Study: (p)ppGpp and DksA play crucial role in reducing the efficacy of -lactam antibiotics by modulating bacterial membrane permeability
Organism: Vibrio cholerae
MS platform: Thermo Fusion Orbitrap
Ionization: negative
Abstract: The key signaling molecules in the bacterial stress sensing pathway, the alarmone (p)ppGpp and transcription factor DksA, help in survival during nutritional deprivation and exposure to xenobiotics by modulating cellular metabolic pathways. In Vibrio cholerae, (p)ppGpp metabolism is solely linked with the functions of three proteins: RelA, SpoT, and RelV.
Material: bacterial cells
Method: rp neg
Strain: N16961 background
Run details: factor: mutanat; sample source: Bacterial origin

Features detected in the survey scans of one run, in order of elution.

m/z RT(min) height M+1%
279.8668 11.96 1.0e4 -
286.9700 11.96 1.0e4 -
119.9074 11.96 1.0e4 -
207.8368 11.96 1.0e4 -
322.8870 11.96 9.1e3 -
192.8896 11.96 9.0e3 -
396.1464 11.96 8.2e3 -
255.8223 11.96 8.2e3 -
364.8699 11.96 8.1e3 -
432.8573 11.96 8.0e3 -
447.1437 11.96 6.9e3 -
132.9818 11.96 6.4e3 -
373.9143 11.96 6.0e3 -
346.8953 11.96 5.8e3 -
200.9195 11.99 2.7e4 -
182.8588 11.99 2.6e4 -
457.8793 11.99 2.5e4 -
873.4910 11.99 2.1e4 51
638.8346 11.99 2.0e4 -
140.8678 11.99 1.8e4 -
249.9050 11.99 1.6e4 -
456.8625 11.99 1.5e4 -
199.8511 11.99 1.4e4 -
899.5067 11.99 1.4e4 -
201.8481 11.99 1.3e4 -
225.9267 11.99 1.2e4 -
276.9240 11.99 1.2e4 -
92.9278 11.99 1.1e4 -
144.9039 11.99 1.1e4 -
515.8379 11.99 1.0e4 -
320.8489 11.99 1.0e4 -
388.8747 11.99 9.6e3 -
396.8682 11.99 9.6e3 -
324.8690 11.99 9.1e3 -
797.4379 11.99 8.5e3 -
358.8611 11.99 8.1e3 -
447.8506 11.99 7.4e3 -
290.8736 11.99 7.3e3 -
454.8269 11.99 5.5e3 -
154.9327 12.02 3.9e4 -
208.9365 12.02 3.6e4 -
436.8772 12.02 2.3e4 -
188.8938 12.02 1.8e4 -
158.9284 12.02 1.6e4 -
338.8941 12.02 1.5e4 -
185.9112 12.02 1.5e4 -
593.8541 12.02 1.4e4 -
453.8675 12.02 1.4e4 -
330.8777 12.02 1.3e4 -
492.8990 12.02 1.1e4 -
198.9316 12.02 1.1e4 -
628.8058 12.02 1.1e4 -
256.8815 12.02 9.5e3 -
336.8947 12.02 9.3e3 -
146.9009 12.02 9.1e3 -
154.8983 12.02 8.8e3 -
560.8865 12.02 8.8e3 -
319.8897 12.02 8.5e3 -
311.8756 12.02 8.2e3 -
441.9017 12.02 6.8e3 -
583.8256 12.02 6.7e3 -
189.9315 12.02 6.5e3 -
387.8769 12.02 6.2e3 -
576.8639 12.05 3.7e4 -
156.9296 12.05 2.4e4 -
202.9184 12.05 1.8e4 -
266.9103 12.05 1.7e4 -
524.8500 12.05 1.5e4 -
334.8978 12.05 1.5e4 -
167.9317 12.05 1.4e4 -
190.8908 12.05 1.4e4 -
566.8352 12.05 1.4e4 -
592.8377 12.05 1.4e4 -
412.8990 12.05 1.3e4 -
183.9145 12.05 1.0e4 -
344.9115 12.05 8.9e3 -
258.8784 12.05 8.7e3 -
396.8517 12.05 4.8e3 -
175.9686 12.08 2.7e4 -
385.8801 12.08 1.8e4 -
644.8515 12.08 1.6e4 -
571.2445 12.08 1.2e4 -
311.9346 12.08 1.1e4 -
406.8812 12.08 1.1e4 -
392.8564 12.08 1.0e4 -
634.8225 12.08 9.9e3 -
114.9897 12.08 9.6e3 -
712.8389 12.08 9.1e3 -
394.8533 12.08 8.6e3 -
284.9248 12.08 8.3e3 -
270.9061 12.08 7.8e3 -
541.8405 12.08 7.4e3 -
296.9512 12.08 7.1e3 -
702.8103 12.08 6.4e3 -
426.8485 12.08 5.6e3 -
328.8647 12.08 5.0e3 -
362.9411 12.11 2.9e4 -
463.8962 12.11 2.5e4 -
243.9563 12.11 2.0e4 -
545.2291 12.11 1.5e4 -
